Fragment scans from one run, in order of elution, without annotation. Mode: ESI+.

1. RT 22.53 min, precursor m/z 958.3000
237.1145 (7) | 238.0957 (5) | 239.0667 (6)
685.1750 (4) | 908.1354 (35) | 909.2053 (100)

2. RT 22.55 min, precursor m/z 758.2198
147.0657 (19) | 149.0449 (58) | 167.0556 (7)
184.0734 (7) | 207.0324 (10) | 221.0844 (50)
223.0638 (4) | 225.0429 (27) | 239.0951 (14)
266.9990 (7) | 281.0512 (100) | 285.0097 (11)
295.1033 (3) | 299.0617 (64) | 326.9659 (12)
341.0177 (70) | 344.9766 (14) | 355.0701 (46)
359.0287 (50) | 400.9851 (6) | 415.0370 (61)
429.0886 (19) | 475.0032 (7) | 503.1074 (5)

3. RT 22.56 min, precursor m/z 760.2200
147.0656 (19) | 149.0448 (65) | 184.0733 (39)
221.0844 (55) | 225.0430 (26) | 239.0950 (15)
281.0512 (100) | 282.0516 (40) | 283.0483 (50)
299.0616 (67) | 300.0622 (27) | 301.0591 (35)
341.0176 (53) | 342.0181 (27) | 343.0154 (42)
355.0701 (46) | 356.0704 (24) | 357.0674 (38)
359.0286 (36) | 360.0291 (17) | 361.0258 (29)
415.0368 (41) | 416.0373 (32) | 417.0348 (61)
429.0886 (26) | 430.0895 (19) | 431.0868 (37)
505.1062 (22)

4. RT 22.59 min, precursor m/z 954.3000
163.0604 (4) | 207.0682 (3) | 223.0637 (5)
237.0792 (100) | 238.0796 (26) | 239.0756 (18)
311.0980 (5)

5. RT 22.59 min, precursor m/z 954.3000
237.0307 (17) | 238.0430 (4) | 683.1543 (5)
903.5469 (3) | 904.5105 (19) | 905.1714 (100)

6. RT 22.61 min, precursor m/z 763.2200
146.9817 (18) | 147.0655 (15) | 149.0448 (51)
151.0416 (27) | 184.0732 (100) | 221.0844 (28)
222.0850 (15) | 223.0803 (22) | 281.0513 (32)
282.0514 (32) | 283.0483 (52) | 284.0487 (29)
299.0616 (20) | 300.0621 (23) | 301.0590 (37)
302.0595 (21) | 342.0179 (18) | 343.0149 (35)
344.0156 (30) | 357.0672 (26) | 358.0672 (19)
361.0258 (26) | 362.0267 (18) | 417.0340 (27)
418.0341 (30) | 419.0331 (19) | 638.5844 (95)
639.5884 (36)

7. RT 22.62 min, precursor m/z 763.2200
184.0406 (20) | 281.0579 (48) | 282.0619 (53)
283.0698 (84) | 284.0549 (46) | 285.0324 (27)
299.0061 (10) | 300.0697 (12) | 301.0571 (18)
302.0392 (12) | 342.0780 (9) | 343.0117 (14)
344.0076 (13) | 357.0568 (15) | 358.0489 (11)
359.0237 (9) | 430.0748 (17) | 431.1097 (41)
432.0867 (44) | 433.0815 (32) | 434.0607 (22)
504.1453 (18) | 505.1254 (53) | 506.0982 (86)
507.0921 (72) | 508.0692 (63) | 638.5769 (100)
639.5744 (45)

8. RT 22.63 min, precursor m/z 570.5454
121.0893 (6) | 122.9956 (5) | 125.0531 (3)
135.0183 (12) | 137.0728 (6) | 149.0816 (6)
151.0443 (5) | 158.1544 (3) | 163.0934 (3)
172.0995 (3) | 207.1288 (7) | 225.1294 (52)
254.2182 (30) | 271.3233 (8) | 272.2546 (100)
299.1962 (47) | 328.2606 (19) | 496.5325 (9)
514.4971 (3)

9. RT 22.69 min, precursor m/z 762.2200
184.1013 (14) | 281.0414 (67) | 282.0520 (46)
283.0265 (95) | 284.0369 (32) | 284.9811 (23)
298.9869 (23) | 300.1285 (8) | 301.0053 (24)
301.9804 (8) | 342.0589 (10) | 343.1130 (22)
344.0894 (8) | 345.0780 (9) | 355.2107 (10)
357.0272 (22) | 358.1345 (10) | 429.0362 (14)
430.1304 (21) | 431.0437 (55) | 432.0759 (31)
433.0258 (43) | 503.0081 (18) | 504.2168 (38)
505.0887 (84) | 506.0558 (62) | 507.0735 (100)
638.6166 (51)

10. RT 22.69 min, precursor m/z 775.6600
184.0393 (100) | 185.0465 (30) | 186.0385 (10)
756.6218 (4) | 757.6530 (19)

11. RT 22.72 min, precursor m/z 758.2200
147.0655 (19) | 149.0447 (56) | 167.0551 (7)
207.0322 (11) | 221.0841 (47) | 223.0636 (3)
225.0427 (24) | 239.0948 (13) | 266.9987 (7)
281.0509 (100) | 285.0094 (10) | 295.1030 (3)
299.0613 (62) | 326.9652 (13) | 341.0173 (69)
344.9760 (12) | 355.0695 (47) | 359.0284 (46)
400.9837 (5) | 415.0366 (52) | 429.0879 (18)
475.0022 (7) | 503.1058 (4)

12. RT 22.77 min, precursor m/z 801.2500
183.9755 (100) | 184.9558 (16) | 782.5374 (19)
783.5585 (6)

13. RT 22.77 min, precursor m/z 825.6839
183.9718 (100) | 765.4308 (3) | 766.4417 (13)
795.8442 (4) | 807.5314 (23)

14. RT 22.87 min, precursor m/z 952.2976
237.0570 (18) | 311.0748 (5) | 546.3826 (5)
601.4005 (4) | 681.0963 (8) | 857.6032 (14)
858.6237 (8) | 892.5758 (4) | 901.8326 (4)
903.1215 (100)

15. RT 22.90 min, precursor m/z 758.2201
147.0655 (18) | 149.0447 (61) | 167.0550 (6)
184.0731 (81) | 207.0322 (10) | 221.0842 (46)
223.0642 (4) | 225.0427 (28) | 239.0948 (14)
266.9988 (7) | 281.0509 (100) | 285.0096 (12)
299.0614 (64) | 324.9847 (3) | 326.9657 (12)
341.0174 (75) | 344.9762 (14) | 355.0696 (47)
359.0283 (50) | 400.9860 (5) | 415.0366 (57)
429.0878 (18) | 475.0035 (7) | 503.1071 (4)

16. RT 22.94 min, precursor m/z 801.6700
183.9804 (100) | 184.9678 (23) | 185.9998 (5)
782.5643 (8) | 783.7031 (20)

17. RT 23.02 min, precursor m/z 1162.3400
312.9410 (15) | 355.1785 (77) | 356.9547 (10)
429.1806 (12) | 737.8055 (37) | 799.5982 (93)
815.2682 (35) | 827.6675 (13) | 849.4715 (14)
865.9340 (18) | 871.0936 (8) | 909.8506 (37)
957.8563 (62) | 986.9551 (36) | 1032.5985 (13)
1063.1084 (21) | 1078.8572 (9) | 1085.9454 (39)
1102.7722 (52) | 1104.9414 (52) | 1110.5481 (55)
1112.8491 (50) | 1113.4622 (42) | 1123.7317 (20)
1126.3838 (10) | 1143.9327 (100) | 1144.7755 (38)
1157.7402 (48)

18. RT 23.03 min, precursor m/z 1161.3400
267.1558 (11) | 325.8915 (23) | 355.0419 (17)
356.0647 (15) | 429.0411 (39) | 430.0212 (11)
473.3374 (13) | 501.5096 (21) | 544.3702 (20)
767.3453 (18) | 780.6236 (12) | 812.7386 (32)
813.6259 (18) | 824.6127 (13) | 830.8668 (26)
877.5222 (19) | 894.3767 (30) | 940.8522 (17)
961.6910 (12) | 978.6246 (20) | 1037.6090 (14)
1093.1353 (19) | 1101.3628 (27) | 1112.1639 (100)
1119.1158 (18) | 1128.5494 (20) | 1130.4373 (14)
1149.5950 (22)

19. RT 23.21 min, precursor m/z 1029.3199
163.0602 (5) | 207.0681 (4) | 223.0637 (6)
237.0792 (100) | 238.0795 (33) | 239.0755 (22)
240.0774 (5) | 311.0968 (5) | 312.0997 (4)

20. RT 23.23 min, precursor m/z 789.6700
184.0305 (100) | 185.0201 (25) | 186.0948 (8)
770.6104 (7) | 771.6080 (22)

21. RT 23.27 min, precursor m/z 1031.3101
149.0447 (4) | 163.0602 (7) | 207.0682 (4)
223.0629 (6) | 224.0629 (3) | 225.0589 (4)
237.0792 (100) | 238.0798 (56) | 239.0757 (62)
240.0767 (20) | 241.0710 (4) | 311.0977 (4)
313.0956 (4)

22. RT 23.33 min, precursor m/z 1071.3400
310.6663 (17) | 368.0873 (10) | 429.2772 (55)
449.3536 (23) | 601.4509 (13) | 652.0696 (11)
697.4963 (24) | 761.5370 (79) | 786.1205 (63)
809.4642 (100) | 814.7130 (82) | 851.7082 (78)
856.7560 (22) | 886.7918 (21) | 962.3140 (53)
975.7296 (64) | 1011.0461 (23) | 1018.6991 (67)
1022.4539 (13) | 1024.8792 (19) | 1036.8948 (32)
1052.8550 (42)

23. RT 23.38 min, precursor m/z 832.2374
221.0660 (4) | 266.9958 (8) | 281.0511 (21)
284.9942 (4) | 299.0248 (5) | 341.0376 (6)
355.0718 (100) | 414.9847 (4) | 429.0568 (13)
503.0338 (19) | 577.0443 (4)

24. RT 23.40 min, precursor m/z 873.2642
193.0208 (6) | 309.3251 (9) | 310.3054 (5)
473.2286 (4) | 537.5618 (4) | 575.4889 (7)
690.0052 (10) | 690.6914 (6) | 743.8690 (5)
753.8456 (3) | 767.7317 (5) | 789.0354 (3)
794.8563 (10) | 801.5415 (3) | 813.5414 (100)
814.5756 (30) | 823.6000 (10) | 827.5417 (4)
835.8187 (4) | 836.8762 (8) | 838.6120 (12)
843.7539 (21) | 854.5316 (4) | 855.5746 (3)
865.2721 (27)

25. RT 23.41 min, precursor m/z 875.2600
669.5362 (4) | 692.6932 (17) | 706.4711 (3)
809.7129 (5) | 810.6672 (4) | 815.6448 (100)
816.5233 (55) | 835.8449 (25) | 836.7106 (20)
838.8076 (6) | 840.8726 (4) | 842.6323 (3)
856.0820 (12) | 856.8926 (11) | 857.7875 (4)

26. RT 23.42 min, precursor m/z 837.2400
146.9816 (12) | 149.0446 (6) | 221.0841 (7)
222.0851 (3) | 223.0803 (5) | 281.0508 (4)
282.0521 (3) | 283.0475 (6) | 301.0590 (4)
343.0138 (4) | 355.0688 (5) | 356.0695 (6)
357.0672 (11) | 358.0674 (8) | 359.0638 (4)
652.5994 (11) | 653.6027 (100) | 654.6081 (9)
777.5950 (39) | 778.6002 (4)

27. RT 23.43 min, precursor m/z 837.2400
283.0428 (4) | 355.0559 (7) | 356.0578 (11)
357.0409 (20) | 358.0497 (18) | 359.0491 (8)
360.0502 (4) | 653.5789 (6) | 776.5933 (9)
777.5607 (100) | 778.5279 (27)

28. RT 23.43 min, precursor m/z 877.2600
184.0089 (100) | 184.9340 (13) | 355.1129 (4)
403.3581 (17) | 554.3594 (4) | 564.5014 (9)
595.6752 (15) | 612.5784 (12) | 635.4590 (4)
639.3087 (18) | 655.0115 (5) | 693.6010 (7)
716.5458 (5) | 747.2837 (8) | 755.7289 (21)
804.7006 (5) | 810.4769 (18) | 815.6165 (5)
817.5646 (18) | 818.5051 (29) | 822.5397 (8)
834.1885 (12) | 835.6791 (6) | 838.5952 (5)
839.9378 (7) | 844.6104 (4) | 858.4397 (4)
859.8100 (10)

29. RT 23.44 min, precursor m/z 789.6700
184.0082 (100) | 185.0198 (24) | 186.0203 (7)
770.7376 (5) | 771.7424 (20)

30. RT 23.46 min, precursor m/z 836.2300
268.9207 (3) | 281.0087 (5) | 282.0095 (3)
283.0146 (4) | 355.0232 (15) | 356.0198 (16)
357.0365 (30) | 358.0394 (13) | 359.0305 (10)
431.0198 (3) | 505.1138 (5) | 507.0199 (3)
652.6219 (6) | 776.5497 (100) | 777.5530 (49)

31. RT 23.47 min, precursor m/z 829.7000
184.0306 (100) | 185.0081 (28) | 186.0075 (8)
811.6451 (32)

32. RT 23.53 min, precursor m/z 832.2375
147.0655 (10) | 149.0447 (30) | 167.0552 (3)
207.0318 (5) | 221.0841 (45) | 225.0426 (18)
239.0946 (13) | 266.9985 (10) | 281.0508 (48)
285.0092 (19) | 299.0613 (30) | 326.9648 (6)
341.0172 (25) | 344.9761 (7) | 355.0695 (100)
359.0282 (16) | 400.9839 (14) | 415.0364 (24)
418.9946 (3) | 429.0877 (6)

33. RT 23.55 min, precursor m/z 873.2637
197.0399 (8) | 255.1833 (7) | 309.2039 (15)
310.2657 (8) | 405.3044 (8) | 436.3934 (11)
439.1837 (11) | 507.3805 (14) | 603.3112 (10)
616.4080 (8) | 689.5692 (12) | 740.6181 (7)
748.4921 (11) | 757.5041 (11) | 799.7745 (8)
812.8216 (28) | 813.5139 (100) | 814.5140 (64)
815.2594 (15) | 827.3969 (11) | 836.6593 (18)
837.6312 (19) | 838.6456 (24) | 843.7457 (23)
854.6346 (43) | 855.6958 (92) | 856.4272 (13)
864.3729 (21)

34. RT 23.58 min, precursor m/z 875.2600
184.2101 (11) | 185.1773 (4) | 312.3196 (5)
511.2921 (5) | 528.3029 (12) | 587.4843 (4)
588.5761 (7) | 669.2355 (4) | 691.6769 (10)
692.8101 (17) | 693.9882 (16) | 743.7030 (4)
760.9772 (4) | 803.6569 (6) | 809.6192 (4)
814.8965 (20) | 815.7043 (100) | 816.6107 (79)
839.6091 (9) | 840.4691 (4) | 845.5358 (9)
849.4642 (4) | 854.5983 (4) | 856.2998 (8)
857.2741 (4) | 858.0121 (4) | 858.7863 (5)
866.1890 (8)

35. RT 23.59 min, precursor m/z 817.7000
183.9982 (100) | 184.9957 (26) | 186.0223 (9)
799.6168 (15)

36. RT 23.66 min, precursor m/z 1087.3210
149.0455 (4) | 163.0604 (6) | 223.0640 (14)
225.0477 (4) | 237.0792 (100) | 238.0795 (18)
239.0760 (14) | 281.0506 (4) | 311.0974 (5)

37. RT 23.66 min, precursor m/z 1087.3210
237.0219 (21) | 238.0785 (6) | 239.1944 (3)
281.0956 (6) | 283.1248 (4) | 355.1058 (16)
356.0407 (9) | 357.0965 (10) | 371.0733 (4)
429.0001 (8) | 430.1002 (3) | 431.0327 (4)
503.1512 (4) | 505.0982 (5) | 1036.9841 (3)
1038.1353 (12) | 1039.1848 (100)

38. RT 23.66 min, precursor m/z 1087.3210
149.0454 (4) | 163.0603 (7) | 207.0689 (5)
223.0635 (14) | 225.0421 (4) | 237.0792 (100)
238.0801 (24) | 281.0508 (4) | 299.0605 (3)
311.0962 (4)

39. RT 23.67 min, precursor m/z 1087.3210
236.9842 (21) | 238.0677 (5) | 280.9863 (10)
282.0255 (4) | 355.0181 (19) | 355.9954 (10)
371.0568 (3) | 428.9772 (8) | 430.0041 (6)
503.1057 (4) | 504.0815 (4) | 1037.9742 (100)

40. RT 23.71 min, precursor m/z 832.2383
124.9998 (3) | 147.0657 (8) | 149.0447 (25)
184.0732 (100) | 185.0771 (7) | 207.0322 (5)
221.0842 (35) | 225.0425 (12) | 239.0951 (10)
266.9984 (9) | 281.0510 (37) | 285.0096 (16)
299.0615 (23) | 326.9647 (4) | 341.0174 (21)
344.9769 (5) | 355.0697 (78) | 359.0280 (12)
400.9842 (10) | 415.0369 (18) | 429.0883 (6)

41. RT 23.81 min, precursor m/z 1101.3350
163.0601 (6) | 207.0685 (4) | 223.0638 (8)
237.0791 (100) | 238.0797 (33) | 239.0757 (22)
240.0774 (3) | 311.0973 (4)

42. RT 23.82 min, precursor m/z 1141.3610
252.1194 (28) | 280.9545 (68) | 479.4816 (34)
519.0511 (48) | 560.7327 (7) | 578.5228 (41)
741.7174 (29) | 754.7075 (16) | 765.6165 (87)
808.0527 (100) | 823.3929 (48) | 835.8044 (69)
897.8721 (72) | 900.5200 (34) | 901.7313 (28)
957.5651 (23) | 978.2591 (52) | 1048.2468 (49)
1081.0769 (51) | 1083.9603 (61) | 1094.6532 (10)
1103.8246 (16) | 1122.9752 (12) | 1123.6553 (75)
1132.7026 (89)

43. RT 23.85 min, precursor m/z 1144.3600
394.2819 (20) | 499.5688 (24) | 626.5427 (6)
765.4507 (7) | 821.0392 (13) | 823.6670 (40)
824.7114 (60) | 898.6284 (9) | 971.8383 (11)
982.7537 (100) | 995.8160 (14) | 1059.9541 (7)
1067.3578 (16) | 1084.8783 (15) | 1093.9257 (27)
1142.2777 (28)

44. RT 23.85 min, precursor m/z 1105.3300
163.0604 (4) | 207.0683 (5) | 223.0639 (9)
224.0645 (3) | 225.0562 (3) | 237.0792 (100)
238.0798 (50) | 239.0755 (52) | 240.0765 (15)
241.0735 (3) | 311.0980 (4) | 312.0991 (4)
313.0960 (4)

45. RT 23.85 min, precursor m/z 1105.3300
1054.6643 (4) | 1056.0623 (100)

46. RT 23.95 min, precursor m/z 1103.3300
207.0669 (4) | 223.0641 (9) | 224.0650 (3)
237.0791 (100) | 238.0793 (33) | 239.0757 (22)
240.0732 (3) | 281.0483 (4) | 311.0972 (4)

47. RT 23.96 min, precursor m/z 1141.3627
285.2140 (20) | 311.2058 (33) | 500.5272 (36)
542.2914 (39) | 798.7653 (34) | 821.6725 (44)
822.6278 (58) | 853.8762 (48) | 859.4440 (25)
879.6265 (38) | 886.4907 (37) | 901.9607 (33)
915.6669 (37) | 965.7754 (22) | 1005.5651 (39)
1006.5198 (51) | 1026.6394 (27) | 1035.9885 (18)
1053.8542 (33) | 1057.3911 (46) | 1060.4769 (48)
1066.0276 (19) | 1080.5806 (37) | 1082.5652 (40)
1095.8622 (30) | 1104.0031 (29) | 1106.7684 (37)
1124.2600 (100)

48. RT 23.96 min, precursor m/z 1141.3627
476.3293 (20) | 713.4670 (25) | 820.6260 (100)
821.6479 (57) | 823.7872 (19) | 831.4617 (21)
837.8295 (15) | 872.2177 (19) | 900.6107 (27)
901.5787 (25) | 909.7033 (16) | 965.7072 (17)
968.0272 (19) | 995.7618 (19) | 996.9866 (18)
1005.7820 (27) | 1023.5353 (23) | 1024.9011 (21)
1031.3761 (18) | 1055.5349 (37) | 1056.6995 (32)
1058.3763 (38) | 1078.9196 (21) | 1080.8813 (29)
1081.8114 (24) | 1082.7775 (17) | 1122.8695 (51)
1123.7731 (63)

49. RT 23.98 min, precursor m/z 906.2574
147.0655 (15) | 149.0448 (45) | 167.0553 (6)
184.0732 (17) | 207.0322 (13) | 221.0843 (70)
225.0428 (36) | 239.0950 (21) | 266.9987 (14)
281.0511 (54) | 285.0097 (27) | 295.1028 (4)
299.0615 (37) | 326.9652 (6) | 341.0175 (87)
344.9763 (8) | 355.0698 (100) | 359.0285 (57)
400.9845 (21) | 415.0369 (21) | 418.9946 (6)
429.0884 (35) | 475.0036 (5)

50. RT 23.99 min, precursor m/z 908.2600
147.0656 (22) | 149.0447 (69) | 207.0319 (17)
221.0841 (100) | 222.0849 (21) | 223.0800 (17)
225.0427 (50) | 239.0949 (31) | 266.9986 (19)
281.0509 (66) | 282.0512 (20) | 283.0483 (16)
285.0094 (31) | 299.0614 (38) | 341.0173 (84)
342.0179 (38) | 343.0154 (43) | 355.0696 (95)
356.0701 (47) | 357.0672 (53) | 359.0282 (55)
360.0285 (24) | 361.0258 (28) | 400.9835 (17)
415.0367 (17) | 429.0879 (24) | 430.0887 (16)
431.0862 (25)

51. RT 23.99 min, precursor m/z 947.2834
443.1971 (26) | 544.6621 (20) | 549.6713 (37)
565.7460 (23) | 591.4510 (26) | 632.2261 (20)
684.5870 (27) | 695.4052 (22) | 739.7543 (22)
759.5070 (24) | 815.7399 (51) | 817.9406 (40)
845.7480 (20) | 849.0217 (24) | 862.1173 (29)
864.8107 (19) | 886.7064 (55) | 888.5996 (18)
890.2371 (36) | 910.7547 (29) | 911.6943 (100)
912.3632 (20) | 915.1758 (25) | 921.0571 (91)
928.6846 (34) | 929.9819 (83) | 931.2697 (20)
937.9481 (27)

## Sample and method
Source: Homo sapiens
Acquired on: LTQ Velos ETD
Study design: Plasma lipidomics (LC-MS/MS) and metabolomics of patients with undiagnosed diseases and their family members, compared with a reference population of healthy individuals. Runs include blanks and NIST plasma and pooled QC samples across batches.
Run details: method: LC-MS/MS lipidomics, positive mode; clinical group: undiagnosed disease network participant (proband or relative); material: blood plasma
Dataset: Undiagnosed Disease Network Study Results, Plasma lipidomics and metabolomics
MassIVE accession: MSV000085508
